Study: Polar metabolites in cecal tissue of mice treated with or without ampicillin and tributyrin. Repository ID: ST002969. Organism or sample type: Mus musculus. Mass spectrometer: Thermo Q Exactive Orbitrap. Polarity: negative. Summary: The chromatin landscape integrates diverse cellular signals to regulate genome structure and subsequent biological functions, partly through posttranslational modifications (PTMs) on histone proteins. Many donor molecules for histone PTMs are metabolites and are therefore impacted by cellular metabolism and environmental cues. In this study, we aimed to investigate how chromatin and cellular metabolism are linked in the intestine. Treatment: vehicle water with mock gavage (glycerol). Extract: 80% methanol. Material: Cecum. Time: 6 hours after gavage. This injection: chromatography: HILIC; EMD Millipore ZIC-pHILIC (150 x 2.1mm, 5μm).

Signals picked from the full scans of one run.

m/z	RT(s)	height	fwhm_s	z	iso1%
126.905	553	6.9e4	10	-	-
172.063	553	4.9e4	8	-	-
221.030	553	4.1e4	25	-	-
84.020	553	3.5e4	11	-	-
164.047	553	3.0e4	36	-	-
112.052	554	3.0e5	86	-	-
142.999	554	1.1e5	27	-	-
135.031	554	6.1e4	11	-	-
178.072	554	3.4e4	17	-	-
60.962	554	3.3e4	34	-	-
257.089	554	2.8e4	52	-	-
116.072	556	1.1e5	79	-	-
162.077	556	1.1e5	19	-	-
130.051	556	9.9e4	33	-	-
118.051	556	2.9e4	50	-	-
60.978	558	1.3e5	6	-	-
142.051	558	4.6e4	58	-	-
273.073	558	3.5e4	46	-	-
89.941	558	2.7e4	56	-	-
73.020	560	2.0e5	17	-	-
168.014	560	7.0e4	21	-	-
125.900	560	3.6e4	13	-	-
236.114	560	2.9e4	10	-	-
281.099	562	1.3e5	15	-	-
114.936	562	1.2e5	59	-	-
188.035	562	6.9e4	21	-	-
167.021	562	6.1e4	25	-	-
61.008	564	1.1e5	10	-	-
62.004	564	9.5e4	15	-	-
59.985	564	3.8e4	58	-	-
92.007	564	3.3e4	23	-	-
250.995	566	5.7e4	19	-	-
136.101	566	4.4e4	10	-	-
209.030	566	3.4e4	38	-	-
92.026	568	2.7e5	15	-	-
121.052	568	2.0e5	11	-	-
148.052	568	1.8e5	11	-	-
133.052	568	1.7e5	8	-	-
131.036	568	1.7e5	11	-	-
163.063	568	1.6e5	11	-	-
171.068	568	1.6e5	11	-	-
108.020	568	1.5e5	10	-	-
130.041	568	1.4e5	15	-	-
159.068	568	1.3e5	13	-	-
157.052	568	1.2e5	13	-	-
186.078	568	1.1e5	15	-	-
61.009	568	1.1e5	6	-	-
99.020	568	1.1e5	13	-	-
90.010	568	1.0e5	15	-	-
105.046	568	9.4e4	6	-	-
134.072	568	9.0e4	8	-	-
93.009	568	8.8e4	8	-	-
175.062	568	8.5e4	11	-	-
172.063	568	8.3e4	10	-	-
149.047	568	7.6e4	17	-	-
81.046	568	7.5e4	13	-	-
121.041	568	7.1e4	8	-	-
189.078	568	6.5e4	10	-	-
102.020	568	6.0e4	88	-	-
94.005	568	6.0e4	11	-	-
146.072	568	5.9e4	52	-	-
160.063	568	5.4e4	10	-	-
164.046	568	5.3e4	10	-	-
177.078	568	5.3e4	10	-	-
135.068	568	5.1e4	8	-	-
213.089	568	4.7e4	10	-	-
116.025	568	4.2e4	11	-	-
150.031	568	4.0e4	15	-	-
138.031	568	4.0e4	10	-	-
119.025	568	3.9e4	11	-	-
140.046	568	3.9e4	11	-	-
84.020	568	3.6e4	10	-	-
67.030	568	3.5e4	8	-	-
139.051	568	3.3e4	8	-	-
190.073	568	2.9e4	8	-	-
594.242	568	5.0e4	19	1	32
65.014	570	1.6e5	17	-	-
66.010	570	1.4e5	13	-	-
61.972	570	1.2e5	13	-	-
69.009	570	6.7e4	11	-	-
144.057	570	5.3e4	11	-	-
122.988	570	4.1e4	119	-	-
104.025	570	3.2e4	10	-	-
94.041	570	2.8e4	8	-	-
134.036	572	1.6e5	15	-	-
65.998	572	1.2e5	17	-	-
198.078	572	5.1e4	11	-	-
107.038	572	4.0e4	8	-	-
108.057	572	3.9e4	13	-	-
108.040	572	3.7e4	11	-	-
150.983	574	3.5e4	8	-	-
338.197	574	3.3e4	31	-	-
376.278	574	3.2e4	31	-	-
140.969	577	2.5e5	36	-	-
330.069	577	2.4e5	17	-	-
85.030	577	1.9e5	60	-	-
61.972	577	1.5e5	19	-	-
352.051	577	5.5e4	19	-	-
217.836	577	4.1e4	42	-	-
161.914	577	3.1e4	15	-	-
